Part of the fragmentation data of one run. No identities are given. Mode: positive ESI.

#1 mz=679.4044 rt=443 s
677.445:100
679.396:26
200.953:10
655.053:8
654.737:8
307.261:7
655.388:5
677.291:4
137.133:4
635.710:4
133.086:4
158.962:3
226.945:3
147.049:3

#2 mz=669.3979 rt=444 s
669.396:100
200.952:10
625.705:10
307.263:8
89.061:7
625.380:7
622.026:6
343.218:5
227.198:4
336.924:4
666.368:4
651.383:4
621.365:4
666.731:4
667.375:4

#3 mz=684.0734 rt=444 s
684.072:100
226.952:12
307.262:8
640.385:8
640.041:6
158.965:5
161.132:5
635.382:4
665.392:4
664.717:4
680.905:4
651.406:4
227.203:4
680.751:4
532.284:3
633.411:3
419.223:3
682.416:3

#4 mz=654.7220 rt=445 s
654.719:100
610.699:8
307.263:7
611.024:6
651.405:4
611.361:3
652.399:2
611.701:2
569.316:2
624.370:2
651.904:2
133.099:2
625.374:1
635.700:1
566.999:1
109.100:1

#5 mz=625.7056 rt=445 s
622.029:100
623.031:97
625.703:48
540.007:20
624.034:18
541.008:11
477.985:7
558.013:7
331.955:5
393.973:5
475.995:5
455.987:4
289.941:4
478.990:4
415.972:3
226.950:3
581.341:3
559.016:3
307.265:3
311.949:3
457.989:3
287.947:2
351.965:2
373.963:2
290.930:2
204.974:2

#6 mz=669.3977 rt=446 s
669.396:100
625.370:15
625.704:11
626.038:8
307.266:4
626.375:3
667.401:3
666.390:3
613.337:2
622.030:2
200.954:2
308.264:2
166.089:2
446.219:2
636.876:2

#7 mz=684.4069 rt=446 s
684.405:100
640.046:35
640.378:31
640.714:14
641.049:9
158.964:7
227.200:5
681.411:5
89.061:4
226.954:4
133.088:4
216.921:4
177.112:4
596.355:4
646.884:3
669.738:3
190.923:3
635.707:3
353.290:3

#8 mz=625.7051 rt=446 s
622.030:100
623.033:91
625.705:89
540.007:17
624.037:16
541.011:12
558.016:8
477.990:8
475.995:7
393.971:6
413.977:6
455.986:6
581.343:5
331.954:5
289.942:5
307.263:5
478.993:4
581.679:4
559.017:3
476.998:3
457.979:3
415.970:3
311.951:3
351.961:3
204.973:3
582.012:2
125.991:2

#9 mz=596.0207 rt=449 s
596.018:100
563.361:4
552.326:4
200.951:4
307.266:4
551.992:3
227.203:2
525.281:2
133.088:2
564.347:2
393.211:2
349.185:1
449.235:1
81.070:1
558.837:1
592.854:1
559.843:1
559.335:1
308.264:1
119.086:1
437.237:1
552.668:1
89.061:1
228.203:1
563.872:1
569.305:1

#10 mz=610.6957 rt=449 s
610.694:100
566.666:25
567.004:18
200.952:12
567.336:9
567.672:5
307.267:4
541.345:3
227.203:3
581.348:3
287.150:2
393.215:2
308.264:2
580.344:2
90.978:2
361.185:2

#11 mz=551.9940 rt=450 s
551.993:100
519.332:10
519.838:4
437.235:3
227.202:3
508.297:3
307.263:3
549.990:2
177.111:2
133.084:2
481.265:2
308.264:2
520.341:2
548.835:2
539.295:1

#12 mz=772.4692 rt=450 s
772.469:100
307.263:4
706.929:2
706.434:1
133.087:1
308.266:1
177.111:1
89.061:1
226.952:1
769.465:1
309.277:1
768.789:1

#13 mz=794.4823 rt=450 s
794.481:100
307.263:5
728.441:3
728.949:3
308.267:1
729.447:1
133.086:1
89.061:1
177.111:1
309.278:1

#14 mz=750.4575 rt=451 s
750.455:100
307.262:5
133.087:1
308.268:1
684.417:1
684.917:1
177.114:1
747.442:1
226.950:1

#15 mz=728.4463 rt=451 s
728.444:100
307.265:6
133.086:2
308.269:1
89.061:1
177.114:1
662.404:1
200.953:1
662.906:1
309.279:1

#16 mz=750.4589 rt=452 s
750.459:100
307.265:4
684.924:2
684.424:1
133.087:1
177.112:1
308.268:1
89.061:1
309.276:1
748.476:1

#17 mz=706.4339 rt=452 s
706.433:100
307.264:5
133.088:2
308.267:2
89.060:1
177.113:1
640.388:1
226.951:1
309.279:1
703.432:1
640.896:1

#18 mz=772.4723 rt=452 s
772.472:100
706.430:7
706.932:5
255.233:4
307.265:4
707.437:2
133.087:2
226.953:2
308.269:1
768.800:1
753.465:1
707.935:1
769.468:1
89.059:1
158.967:1
177.114:1

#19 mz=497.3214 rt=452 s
497.321:100
158.964:3
103.075:2
90.977:2
195.108:1
218.926:1
71.084:1

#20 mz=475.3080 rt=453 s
475.307:100
473.349:1
200.953:1
472.288:1
151.082:1
333.185:1
80.950:1
103.075:1

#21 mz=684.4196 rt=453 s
684.419:100
307.262:3
255.234:1
681.408:1
133.086:1
507.268:1
618.376:1
640.382:1
216.919:1
177.112:1
661.744:1
618.874:1
87.045:1

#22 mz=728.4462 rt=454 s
728.444:100
255.234:11
662.408:6
307.265:3
662.905:3
133.086:3
89.060:2
725.436:1
226.955:1
709.418:1
663.421:1
680.079:1
256.234:1
724.777:1
710.094:1
709.759:1
726.433:1
308.270:1
507.269:1
299.257:1
216.923:1
177.110:1
95.084:1
724.925:1
705.421:1
725.111:1
725.774:1
81.072:1

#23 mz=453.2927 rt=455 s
453.292:100
103.076:1
450.281:1
333.187:1
289.158:1

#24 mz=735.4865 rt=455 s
735.485:100
706.431:4
305.247:4
732.495:4
706.927:4
307.263:2
733.503:1
264.927:1
507.269:1
731.476:1
707.435:1
709.416:1
133.086:1

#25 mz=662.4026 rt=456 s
662.404:100
659.421:6
200.950:3
307.268:3
283.269:3
596.356:3
637.042:3
660.444:3
133.083:3
596.868:2
226.955:2
216.919:2
326.894:2
660.050:2

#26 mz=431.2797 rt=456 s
431.280:100
90.976:6
158.961:5
138.985:2
429.259:2
103.075:2
377.212:2
257.230:2

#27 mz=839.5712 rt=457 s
839.570:100
772.970:4
772.471:3
773.478:1
226.949:1
836.510:1

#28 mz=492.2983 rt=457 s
492.296:100
255.235:7
90.976:6
305.249:4
489.319:4

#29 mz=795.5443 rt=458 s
795.544:100
728.441:1

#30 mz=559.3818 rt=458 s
559.382:100
556.390:13
557.393:4
331.172:1

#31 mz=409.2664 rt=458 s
409.262:100

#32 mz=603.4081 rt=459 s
603.406:100
600.413:14
283.262:5
90.977:3
200.951:3
311.294:3
600.693:3
558.668:3
601.358:3
601.872:3

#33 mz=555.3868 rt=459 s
555.387:100
255.232:3
552.332:3
216.922:2
552.835:1
226.952:1
553.336:1
256.237:1
158.964:1
200.953:1
331.168:1
283.261:1

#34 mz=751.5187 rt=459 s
751.519:100
750.457:1
750.962:1

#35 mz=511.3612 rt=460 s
511.361:100
508.806:3
508.320:3

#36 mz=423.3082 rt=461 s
423.308:100
131.049:14
90.978:6
133.064:4
158.963:2
128.954:2

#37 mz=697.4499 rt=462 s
697.449:100
694.429:16
694.930:15
695.433:6
695.940:3
655.386:2
226.950:2
283.265:1
158.963:1
662.397:1
626.379:1
662.892:1
671.415:1
653.403:1
656.051:1
264.930:1
628.387:1
128.951:1
284.267:1
655.725:1
626.051:1

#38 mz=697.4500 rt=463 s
697.450:100
694.429:31
694.929:24
695.432:13
283.264:3
695.934:2
281.252:2
226.952:2
656.067:2
491.248:1
626.370:1
655.382:1
90.978:1
284.267:1
133.085:1
656.381:1
307.263:1
671.742:1

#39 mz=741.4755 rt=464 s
741.475:100
738.454:32
738.958:23
739.457:11
739.959:4
713.439:2
283.264:2
281.248:2
200.952:1
336.928:1
226.950:1
284.269:1
535.271:1
216.920:1
672.414:1
463.254:1
673.443:1
128.953:1

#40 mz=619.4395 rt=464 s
619.440:100
540.007:3
477.990:1
558.019:1
475.995:1
393.971:1
455.987:1

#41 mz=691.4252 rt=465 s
691.424:100
620.440:2
307.261:2
283.263:1
226.951:1
133.086:1
305.250:1
216.922:1
158.964:1
284.266:1
670.396:1
621.450:1

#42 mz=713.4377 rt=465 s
713.436:100
647.403:5
519.264:4
226.951:3
647.898:3
283.262:2
133.086:2
711.458:2
307.266:2
200.952:1
677.404:1
158.965:1
644.013:1

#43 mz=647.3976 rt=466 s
647.397:100
307.262:1
626.040:1
626.374:1

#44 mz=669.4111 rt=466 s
669.411:100
307.264:2
200.951:2
603.380:1
603.873:1
336.928:1
667.422:1
622.034:1
666.070:1

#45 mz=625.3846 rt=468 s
625.384:100
622.029:71
623.032:18
540.006:9
477.989:4
558.016:3
393.971:2
475.991:2
541.010:2
455.986:2
413.975:2
331.952:2
415.972:1
307.262:1

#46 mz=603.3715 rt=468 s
603.371:100
307.262:2
133.086:1

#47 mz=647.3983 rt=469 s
647.398:100
581.358:99
581.862:75
582.361:21
582.860:7
158.963:4
90.976:4
645.389:3
607.377:3
644.008:3
200.949:3
589.342:3
603.860:3

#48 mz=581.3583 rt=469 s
581.358:100
307.262:1

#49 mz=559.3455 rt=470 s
559.345:100
307.262:2

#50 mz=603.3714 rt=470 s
603.371:100
537.330:16
537.831:11
538.332:4
200.950:2
307.263:1
226.950:1
216.921:1
559.360:1
601.404:1
559.844:1

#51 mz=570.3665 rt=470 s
537.332:100
537.834:59
538.334:20
307.263:8
538.835:7

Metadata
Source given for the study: Marine Sediment
MS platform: impact
Method: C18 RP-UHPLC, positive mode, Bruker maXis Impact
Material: marine reef sediment
Extract: 50% methanol
Data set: SEED Sediment Samples Dec 2018
Accession: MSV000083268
